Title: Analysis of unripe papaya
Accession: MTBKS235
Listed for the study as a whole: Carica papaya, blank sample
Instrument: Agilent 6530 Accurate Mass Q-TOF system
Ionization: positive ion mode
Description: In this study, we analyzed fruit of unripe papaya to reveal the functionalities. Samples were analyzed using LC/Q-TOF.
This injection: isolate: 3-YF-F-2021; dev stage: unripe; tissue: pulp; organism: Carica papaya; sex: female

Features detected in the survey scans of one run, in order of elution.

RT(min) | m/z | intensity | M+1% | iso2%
2.27 | 217.022 | 2.1e3 | - | -
2.27 | 173.092 | 2.0e3 | - | -
2.27 | 210.067 | 1.9e3 | - | -
2.27 | 304.133 | 1.6e3 | - | -
2.27 | 342.137 | 4.2e3 | - | -
2.27 | 162.075 | 4.1e3 | - | -
2.27 | 141.017 | 3.3e3 | - | -
2.27 | 338.065 | 3.0e3 | - | -
2.27 | 264.117 | 2.8e3 | - | -
2.27 | 219.094 | 2.5e3 | - | -
2.27 | 219.131 | 2.5e3 | - | -
2.27 | 364.190 | 2.0e3 | - | -
2.27 | 352.167 | 2.0e3 | - | -
2.27 | 284.098 | 1.8e3 | - | -
2.27 | 220.108 | 1.7e3 | - | -
2.27 | 207.058 | 1.6e3 | - | -
2.27 | 388.990 | 1.5e3 | - | -
2.27 | 304.148 | 1.4e3 | - | -
2.27 | 191.040 | 1.4e3 | - | -
2.27 | 143.075 | 1.4e3 | - | -
2.28 | 179.047 | 4.2e3 | - | -
2.28 | 202.178 | 4.0e3 | - | -
2.28 | 425.039 | 3.0e3 | - | -
2.28 | 219.119 | 2.7e3 | - | -
2.28 | 410.167 | 2.3e3 | - | -
2.28 | 446.147 | 2.2e3 | - | -
2.28 | 320.087 | 2.2e3 | - | -
2.28 | 128.035 | 1.7e3 | - | -
2.28 | 303.020 | 1.6e3 | - | -
2.28 | 365.153 | 1.6e3 | - | -
2.28 | 383.163 | 1.6e3 | - | -
2.28 | 364.115 | 1.4e3 | - | -
2.28 | 441.019 | 2.0e3 | - | -
2.28 | 89.023 | 1.3e3 | - | -
2.29 | 257.128 | 3.8e3 | - | -
2.29 | 409.180 | 3.5e3 | - | -
2.29 | 472.137 | 3.0e3 | - | -
2.29 | 323.143 | 2.2e3 | - | -
2.29 | 217.019 | 1.9e3 | - | -
2.29 | 395.162 | 1.9e3 | - | -
2.29 | 199.022 | 1.4e3 | - | -
2.29 | 123.010 | 3.8e3 | - | -
2.29 | 339.057 | 2.8e3 | - | -
2.29 | 293.084 | 1.8e3 | - | -
2.29 | 152.019 | 3.1e3 | - | -
2.29 | 330.061 | 2.1e3 | - | -
2.29 | 487.058 | 1.7e3 | - | -
2.29 | 126.045 | 1.7e3 | - | -
2.29 | 155.080 | 1.6e3 | - | -
2.29 | 326.115 | 1.4e3 | - | -
2.30 | 277.970 | 4.1e3 | - | -
2.30 | 248.108 | 2.7e3 | - | -
2.30 | 101.016 | 1.9e3 | - | -
2.30 | 123.051 | 1.6e3 | - | -
2.31 | 296.123 | 3.0e3 | - | -
2.31 | 207.062 | 2.3e3 | - | -
2.31 | 157.010 | 1.9e3 | - | -
2.31 | 237.967 | 1.6e3 | - | -
2.31 | 300.119 | 1.5e3 | - | -
2.31 | 353.040 | 2.1e3 | - | -
2.31 | 100.009 | 1.5e3 | - | -
2.31 | 168.017 | 1.5e3 | - | -
2.31 | 200.038 | 1.5e3 | - | -
2.32 | 368.002 | 2.9e3 | - | -
2.32 | 112.075 | 1.7e3 | - | -
2.32 | 169.034 | 3.7e3 | - | -
2.32 | 259.093 | 2.0e3 | - | -
2.32 | 215.051 | 1.6e3 | - | -
2.32 | 203.003 | 3.0e3 | - | -
2.32 | 130.998 | 2.9e3 | - | -
2.32 | 277.033 | 1.6e3 | - | -
2.32 | 381.076 | 1.4e3 | - | -
2.33 | 152.022 | 3.4e3 | - | -
2.33 | 184.071 | 2.0e3 | - | -
2.33 | 301.007 | 1.4e3 | - | -
2.33 | 170.031 | 1.3e3 | - | -
2.33 | 143.037 | 1.7e3 | - | -
2.33 | 292.096 | 1.6e3 | - | -
2.33 | 126.041 | 1.6e3 | - | -
2.34 | 323.140 | 1.8e3 | - | -
2.34 | 160.053 | 1.3e3 | - | -
2.34 | 146.023 | 2.4e3 | - | -
2.34 | 244.021 | 1.9e3 | - | -
2.35 | 247.033 | 1.8e3 | - | -
2.35 | 157.013 | 1.8e3 | - | -
2.36 | 312.109 | 3.4e3 | 25 | -
2.36 | 307.079 | 2.2e3 | - | -
2.36 | 101.020 | 1.4e3 | - | -
2.37 | 143.031 | 1.8e3 | - | -
2.37 | 128.951 | 1.8e3 | - | -
2.37 | 254.969 | 2.8e3 | - | -
2.37 | 129.016 | 2.4e3 | - | -
2.37 | 151.039 | 1.4e3 | - | -
2.37 | 381.009 | 3.0e3 | - | -
2.37 | 282.998 | 1.5e3 | - | -
2.38 | 169.989 | 3.9e3 | - | -
2.38 | 240.074 | 1.4e3 | - | -
2.38 | 249.973 | 1.3e3 | - | -
2.39 | 315.018 | 3.2e3 | - | -
2.39 | 275.092 | 1.6e3 | - | -
